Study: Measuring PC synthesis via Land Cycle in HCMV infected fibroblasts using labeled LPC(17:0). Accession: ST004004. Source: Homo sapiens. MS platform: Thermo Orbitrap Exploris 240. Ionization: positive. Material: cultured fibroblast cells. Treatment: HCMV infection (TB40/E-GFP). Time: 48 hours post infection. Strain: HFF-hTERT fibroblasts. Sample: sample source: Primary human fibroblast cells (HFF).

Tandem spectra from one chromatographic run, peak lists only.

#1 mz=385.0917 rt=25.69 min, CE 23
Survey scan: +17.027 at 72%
strong (>30%): 385.0923
medium (5-30%): 56.9908 66.9058 189.8058 190.8684

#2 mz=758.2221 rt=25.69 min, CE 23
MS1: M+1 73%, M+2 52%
strong (>30%): 299.0616 355.0699 359.0282 415.0362 429.0885 503.1079
medium (5-30%): 221.0848 239.0951 281.0507 341.0184

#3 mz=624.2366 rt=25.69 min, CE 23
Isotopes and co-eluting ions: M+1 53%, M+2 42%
strong (>30%): 90.8744 188.8954 208.1401 239.0814 246.0741 319.6860 516.6633

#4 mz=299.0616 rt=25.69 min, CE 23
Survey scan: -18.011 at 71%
strong (>30%): 60.4019 60.7374 81.5898 87.5706 111.4662 138.1948 147.2579 157.8810

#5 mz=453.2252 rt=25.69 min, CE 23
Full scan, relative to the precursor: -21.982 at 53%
strong (>30%): 367.1545 453.2255
medium (5-30%): 207.2137 304.1067 354.7035 429.5101 433.7577 443.3008

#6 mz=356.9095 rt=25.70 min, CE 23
strong (>30%): 73.0467 85.9892 91.0573 174.0769 211.8382 287.0080

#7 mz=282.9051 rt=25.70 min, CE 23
strong (>30%): 55.8950 62.9592 76.0627 127.0641

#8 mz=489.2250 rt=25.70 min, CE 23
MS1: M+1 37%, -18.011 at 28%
strong (>30%): 489.2254
medium (5-30%): 67.9880 196.1718 341.0696 464.2661

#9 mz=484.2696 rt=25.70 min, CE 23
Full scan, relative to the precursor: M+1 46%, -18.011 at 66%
strong (>30%): 77.9067 124.9626 136.9405 147.8250 268.9348 340.2760 387.1946 484.2766

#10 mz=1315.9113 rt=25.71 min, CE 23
strong (>30%): 276.0912 281.9751 332.8302 390.4010 421.8490 476.3376 478.1556 508.2501 558.3428 651.1822

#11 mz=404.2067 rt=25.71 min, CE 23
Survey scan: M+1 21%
strong (>30%): 69.9772 75.9188 92.0242 155.9985 225.9943 402.2870

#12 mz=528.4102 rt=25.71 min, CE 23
strong (>30%): 72.9384 77.9538 158.0618 408.3852

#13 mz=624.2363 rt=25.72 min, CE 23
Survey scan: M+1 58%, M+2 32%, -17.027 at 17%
strong (>30%): 94.7805 114.0143 137.7436 156.6216 166.2630 259.6591 285.4986 376.5019 480.0562

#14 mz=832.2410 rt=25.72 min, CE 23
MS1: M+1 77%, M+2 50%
strong (>30%): 355.0699
medium (5-30%): 107.9671 131.8607 221.0848 281.0516 299.0621 367.1498 415.0360 429.0894 468.9809

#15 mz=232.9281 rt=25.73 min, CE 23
strong (>30%): 88.9782 127.0572 202.0654

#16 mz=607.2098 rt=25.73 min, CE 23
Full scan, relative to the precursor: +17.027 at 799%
strong (>30%): 202.0888 252.2645 264.0075 294.8219 310.3580 342.8639 470.2071

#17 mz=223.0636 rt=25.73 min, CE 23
strong (>30%): 223.0636
medium (5-30%): 55.9232 74.9392 108.1333 132.0125 162.2077 167.2045 201.9227

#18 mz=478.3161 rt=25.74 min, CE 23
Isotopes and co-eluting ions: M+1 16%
strong (>30%): 54.0087 55.8136 60.8279 85.6700 87.4389 112.2710 117.4257 181.8022 275.7921

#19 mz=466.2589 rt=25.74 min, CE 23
strong (>30%): 65.0176 129.8281 137.1788 145.0794

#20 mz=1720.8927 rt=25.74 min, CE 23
strong (>30%): 211.3039 230.2877 333.7841 371.7231 476.4032 526.7401 585.0887 602.9793 821.9308 1005.0842

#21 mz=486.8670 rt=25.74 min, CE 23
strong (>30%): 66.0620 139.0702 195.8754 204.8385 285.0775 298.3240 329.6711

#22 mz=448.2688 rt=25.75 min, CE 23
strong (>30%): 51.0664 60.8875 77.9654 103.8733 146.9349 190.9944 358.6867 416.8082

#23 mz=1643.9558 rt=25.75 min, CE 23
strong (>30%): 160.8531 184.5109 196.7437 197.0278 202.0657 202.0886 319.4466 338.1151 1215.8059

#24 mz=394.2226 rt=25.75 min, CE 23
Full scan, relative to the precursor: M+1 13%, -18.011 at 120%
strong (>30%): 61.0110 70.9339 374.8933

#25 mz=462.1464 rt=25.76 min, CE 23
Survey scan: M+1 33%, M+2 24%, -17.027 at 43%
strong (>30%): 66.0869 179.9244 207.9516 227.8803

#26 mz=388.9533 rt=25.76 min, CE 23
strong (>30%): 69.8781 72.3306 80.8523 82.3714 90.2775 94.7003 100.5698 147.1949 177.4525 302.9347

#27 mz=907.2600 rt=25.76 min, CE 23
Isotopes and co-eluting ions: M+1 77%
strong (>30%): 107.9671 121.8779 132.9441 264.1382 489.1230 539.0941 594.2010 839.4481

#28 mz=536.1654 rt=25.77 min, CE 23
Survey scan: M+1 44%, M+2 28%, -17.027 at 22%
strong (>30%): 299.0626 503.1060
medium (5-30%): 78.0452 123.9277 152.1356 229.1866 270.0345 281.0515 395.9482

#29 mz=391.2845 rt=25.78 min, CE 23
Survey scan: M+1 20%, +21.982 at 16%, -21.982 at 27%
strong (>30%): 51.1301 65.4832 83.8383 96.2914 98.5219 113.6392 126.9811 173.4521 200.3253 268.0566

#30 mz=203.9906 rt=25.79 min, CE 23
strong (>30%): 203.9905
medium (5-30%): 62.9018 70.0123 84.9596 85.0781 94.8554 100.0235 173.0500

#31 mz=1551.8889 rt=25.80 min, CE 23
strong (>30%): 181.3354 194.5306 335.9097 395.6870 446.3602 597.3649 640.8422 657.6324 1414.6453 1465.3857

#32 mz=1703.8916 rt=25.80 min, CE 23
strong (>30%): 151.9418 597.3909 692.2121 852.3949

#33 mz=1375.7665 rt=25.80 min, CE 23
strong (>30%): 265.0721 354.6857 373.1339 389.3241 707.9981 783.8470

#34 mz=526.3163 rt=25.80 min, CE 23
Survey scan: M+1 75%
strong (>30%): 59.5761 68.1446 81.7937 87.2052 91.6204 136.7292 256.6061 345.2817

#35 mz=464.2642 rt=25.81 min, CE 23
strong (>30%): 65.0527 81.0715 137.0804 187.8010

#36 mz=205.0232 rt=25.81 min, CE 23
strong (>30%): 205.0231
medium (5-30%): 88.9784

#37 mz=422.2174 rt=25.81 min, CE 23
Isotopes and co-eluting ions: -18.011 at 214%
strong (>30%): 57.7459 61.4848 62.4922 72.9640 80.1164 109.5097 124.4867 209.4926 243.7246 329.4732

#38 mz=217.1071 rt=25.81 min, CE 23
strong (>30%): 217.1064
medium (5-30%): 68.0677

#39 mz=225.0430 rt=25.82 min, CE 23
strong (>30%): 225.0430
medium (5-30%): 86.0723 145.1179 198.0876

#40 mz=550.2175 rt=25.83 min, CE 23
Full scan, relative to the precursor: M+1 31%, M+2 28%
strong (>30%): 58.5298 69.4116 116.4513 136.3727 150.4393 170.4743 209.2571 331.7494 352.4968 362.3895

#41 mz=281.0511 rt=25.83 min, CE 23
strong (>30%): 133.0023 226.0094 232.1756 232.2052 232.9536 263.1858 264.9240 281.0517

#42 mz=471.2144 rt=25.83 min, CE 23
strong (>30%): 471.2149
medium (5-30%): 158.1810 196.1698 277.1189 444.2764 450.9684 463.5055

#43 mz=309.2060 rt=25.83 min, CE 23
strong (>30%): 52.1521 61.2407 72.3718 93.3434 105.8623 118.4629 146.6436 157.4253 202.5748 289.1657

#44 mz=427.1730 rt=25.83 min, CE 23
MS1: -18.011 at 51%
strong (>30%): 427.1736
medium (5-30%): 148.8259 187.2200 290.2105 332.9206 333.9004

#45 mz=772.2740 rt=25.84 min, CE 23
strong (>30%): 80.9481 88.9783 110.9655 212.8023 254.0762 291.9901 434.7171 471.1038

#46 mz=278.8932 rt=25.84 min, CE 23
strong (>30%): 203.0850
medium (5-30%): 80.9479 83.9666 84.1134 113.0042

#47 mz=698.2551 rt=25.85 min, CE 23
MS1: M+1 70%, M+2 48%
strong (>30%): 80.9401 99.1324 216.1736 221.0842 239.0951 258.1000 295.1029 369.1224 457.0319 497.6518

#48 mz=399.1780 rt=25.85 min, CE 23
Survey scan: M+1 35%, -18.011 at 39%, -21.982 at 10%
strong (>30%): 399.1778
weak (<5%): 104.0486 133.9600 137.0263

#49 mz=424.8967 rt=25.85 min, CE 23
strong (>30%): 54.9076 74.1055 99.9641 137.0793 194.2092 194.2218 240.7324 281.3116 313.7358 344.3797

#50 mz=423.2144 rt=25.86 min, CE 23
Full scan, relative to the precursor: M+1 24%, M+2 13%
strong (>30%): 423.2141
medium (5-30%): 191.9178 221.9064 339.3961

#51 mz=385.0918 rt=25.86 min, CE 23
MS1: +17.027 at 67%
strong (>30%): 385.0926
medium (5-30%): 172.0195 375.9300

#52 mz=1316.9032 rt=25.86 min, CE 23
strong (>30%): 147.6357 148.3292 184.8196 199.2559 204.2345 246.6888

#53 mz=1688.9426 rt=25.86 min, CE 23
strong (>30%): 178.9055 201.8841 211.3983 214.3694 218.5831 226.1620 244.5900 263.3085 306.4149 849.2350

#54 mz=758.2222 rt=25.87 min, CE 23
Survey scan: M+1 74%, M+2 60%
strong (>30%): 299.0617 355.0695 359.0286 415.0365 429.0884 503.1074
medium (5-30%): 221.0849 239.0947 281.0508 295.1031

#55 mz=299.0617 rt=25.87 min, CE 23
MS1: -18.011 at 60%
strong (>30%): 55.4447 67.8726 91.6568 97.8183 155.0551 192.5394 223.3643 230.3637 299.0627

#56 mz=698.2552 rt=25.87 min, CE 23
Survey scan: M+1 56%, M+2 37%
strong (>30%): 123.0704 222.8053 254.0947 280.1213 335.2047 466.0730 532.1833

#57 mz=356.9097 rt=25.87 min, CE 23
strong (>30%): 203.0850 287.0075
medium (5-30%): 94.0315 119.0976 158.8849 191.0849 227.2349 242.8724

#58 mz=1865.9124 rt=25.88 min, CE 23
strong (>30%): 216.8780 220.5344 315.7223 430.3500 474.9622 545.7426 719.2757

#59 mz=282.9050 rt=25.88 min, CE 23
strong (>30%): 52.1049 56.4639 57.5284 58.1075 59.6242 67.4270 105.9948 126.5926 209.0658 216.5049

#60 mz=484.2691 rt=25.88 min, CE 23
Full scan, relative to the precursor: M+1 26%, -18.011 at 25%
strong (>30%): 55.5881 88.4791 194.0719 243.5811 484.2750
medium (5-30%): 52.1188 94.7208 102.0719 102.7792

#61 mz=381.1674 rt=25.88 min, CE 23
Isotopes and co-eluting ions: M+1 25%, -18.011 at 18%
strong (>30%): 381.1672
medium (5-30%): 188.0381 349.4299 359.8232 377.2455

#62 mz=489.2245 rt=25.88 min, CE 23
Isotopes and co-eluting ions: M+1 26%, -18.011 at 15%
strong (>30%): 489.2249
medium (5-30%): 142.8997 184.9898 262.7046 265.0772 418.9929 474.7456

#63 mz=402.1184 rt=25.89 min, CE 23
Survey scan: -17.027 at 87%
strong (>30%): 56.0737 60.6200 61.6967 83.8889 98.6070 100.1450 143.7464 188.3446 235.3444 393.2083

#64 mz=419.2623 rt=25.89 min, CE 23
strong (>30%): 72.0921 97.0636 223.1233

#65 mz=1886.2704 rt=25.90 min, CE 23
strong (>30%): 278.3078 323.3940 429.6373

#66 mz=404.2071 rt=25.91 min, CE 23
strong (>30%): 59.9776 63.9791 117.1115 164.2157

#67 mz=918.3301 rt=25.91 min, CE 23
strong (>30%): 145.0185 154.8022 268.1037 296.7367 315.2073 532.0527 551.3232 599.4529 688.3905 700.8542

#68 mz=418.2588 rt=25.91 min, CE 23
strong (>30%): 71.8947 91.9763 145.8372 160.1050 174.1012

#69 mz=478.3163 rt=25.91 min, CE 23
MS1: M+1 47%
strong (>30%): 51.7092 52.1201 52.6277 52.7472 67.7003 111.7577 112.2150 335.4109

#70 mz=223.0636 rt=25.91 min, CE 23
strong (>30%): 223.0636
medium (5-30%): 100.9895 173.1442 192.9772

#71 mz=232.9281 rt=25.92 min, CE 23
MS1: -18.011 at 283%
strong (>30%): 53.9159 63.9251 87.1085 88.9782 91.1150 98.0819 106.0663 151.9763

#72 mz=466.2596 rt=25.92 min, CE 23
strong (>30%): 82.1830 96.0163 96.7163 125.1412 147.7701 195.8043 257.3709

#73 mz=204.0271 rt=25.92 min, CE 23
strong (>30%): 204.0268
medium (5-30%): 47.3185 48.6685 66.8762 69.0481 77.1661 108.6567 195.3351

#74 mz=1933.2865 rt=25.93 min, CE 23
strong (>30%): 165.7575 238.5851 262.8221 279.2155 312.8853 587.0311 792.9750 869.8699 988.4937 1120.0321

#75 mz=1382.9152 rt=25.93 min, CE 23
strong (>30%): 228.8677 295.8423 325.2192 376.6570 810.7888 1107.6619 1206.6663 1225.6993

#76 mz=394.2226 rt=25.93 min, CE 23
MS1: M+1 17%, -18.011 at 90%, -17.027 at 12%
strong (>30%): 51.1420 68.2292 72.9683 78.5761 81.4207

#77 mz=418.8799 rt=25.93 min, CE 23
strong (>30%): 58.9648 62.0831 211.1312 263.7281

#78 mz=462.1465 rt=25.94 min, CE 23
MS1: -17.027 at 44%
strong (>30%): 68.5828 71.2370 83.2677 120.6562 127.6643 177.8817 185.3022 292.6306 293.8806 384.8095

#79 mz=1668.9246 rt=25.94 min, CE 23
strong (>30%): 168.8355 294.3359 322.0431 551.3688 710.7208 1643.9213

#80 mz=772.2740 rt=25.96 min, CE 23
strong (>30%): 219.2249 231.2239 239.0945 251.8695 599.9224

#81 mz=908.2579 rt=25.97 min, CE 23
strong (>30%): 116.9359 147.0157 175.8985 202.0886 341.7305 357.9370 417.9315 457.7658 536.5112 639.7637

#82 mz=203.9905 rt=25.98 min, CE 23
strong (>30%): 203.9907
medium (5-30%): 65.9355 88.9784 136.0712

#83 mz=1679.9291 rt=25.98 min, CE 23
strong (>30%): 158.1991 180.1576 228.0536 298.9731 490.7399 575.6732 635.0878 734.6044 849.8717 1603.9863

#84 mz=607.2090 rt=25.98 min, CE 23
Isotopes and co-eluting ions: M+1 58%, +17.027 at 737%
strong (>30%): 72.3222 78.4108 90.5424 225.6930 249.1344 423.0895

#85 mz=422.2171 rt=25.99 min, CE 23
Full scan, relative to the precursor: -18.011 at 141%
strong (>30%): 203.0850
medium (5-30%): 56.2722 63.4691 93.6880 94.2719 98.8463 117.8016 170.9571 199.6176 202.3374

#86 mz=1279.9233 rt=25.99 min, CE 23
strong (>30%): 163.0175 177.9982 199.0650 215.0451 370.9368 464.7601 487.3114 772.3200 847.1425

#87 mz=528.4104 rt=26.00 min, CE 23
strong (>30%): 134.0828 162.9603 224.2611 280.6928

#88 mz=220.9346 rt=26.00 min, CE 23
strong (>30%): 90.9765
medium (5-30%): 54.5674

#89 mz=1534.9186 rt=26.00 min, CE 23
strong (>30%): 160.1225 179.7319 183.3752 224.1870 318.1648 615.8282 670.2177 722.5234

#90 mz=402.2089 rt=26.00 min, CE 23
strong (>30%): 50.9077 52.9206 119.9549 121.0872 171.8599 242.2717 270.7284

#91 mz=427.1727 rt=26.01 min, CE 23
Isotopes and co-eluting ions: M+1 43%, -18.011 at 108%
strong (>30%): 427.1723
medium (5-30%): 53.9200 54.9848 70.0904 117.1152 145.1479 221.1445 278.0939 376.6693

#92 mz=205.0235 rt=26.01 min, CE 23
strong (>30%): 205.0233
medium (5-30%): 63.0758 82.0189 85.9168 88.9780 99.0998 187.1709

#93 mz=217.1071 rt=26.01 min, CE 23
strong (>30%): 217.1068
medium (5-30%): 207.9953 214.1965

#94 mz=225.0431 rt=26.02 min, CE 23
strong (>30%): 88.9783 225.0429
medium (5-30%): 94.0015

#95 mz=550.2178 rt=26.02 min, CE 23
strong (>30%): 67.1784 71.7286 76.5881 82.9394 97.3229 157.9852 224.1140

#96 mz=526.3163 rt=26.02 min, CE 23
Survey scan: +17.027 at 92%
strong (>30%): 66.9684 88.9781 102.0709 121.9317 127.8627 356.9035 473.1349

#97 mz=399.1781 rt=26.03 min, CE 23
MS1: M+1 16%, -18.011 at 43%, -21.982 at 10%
strong (>30%): 399.1776
weak (<5%): 59.9590 60.9103 78.9458 139.0317 213.7704 251.8909 336.6995 341.6752

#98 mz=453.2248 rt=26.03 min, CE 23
strong (>30%): 96.8559 189.8712 216.9223 228.9346 277.3316 309.0058 453.2244

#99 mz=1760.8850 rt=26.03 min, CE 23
strong (>30%): 219.0654 234.3755 241.0830 272.0471 684.6659 1351.3441 1364.4994

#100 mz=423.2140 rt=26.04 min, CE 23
strong (>30%): 423.2140
medium (5-30%): 90.0597 157.1473 208.1141 244.9788 255.2139 317.8979 334.1687 376.0851
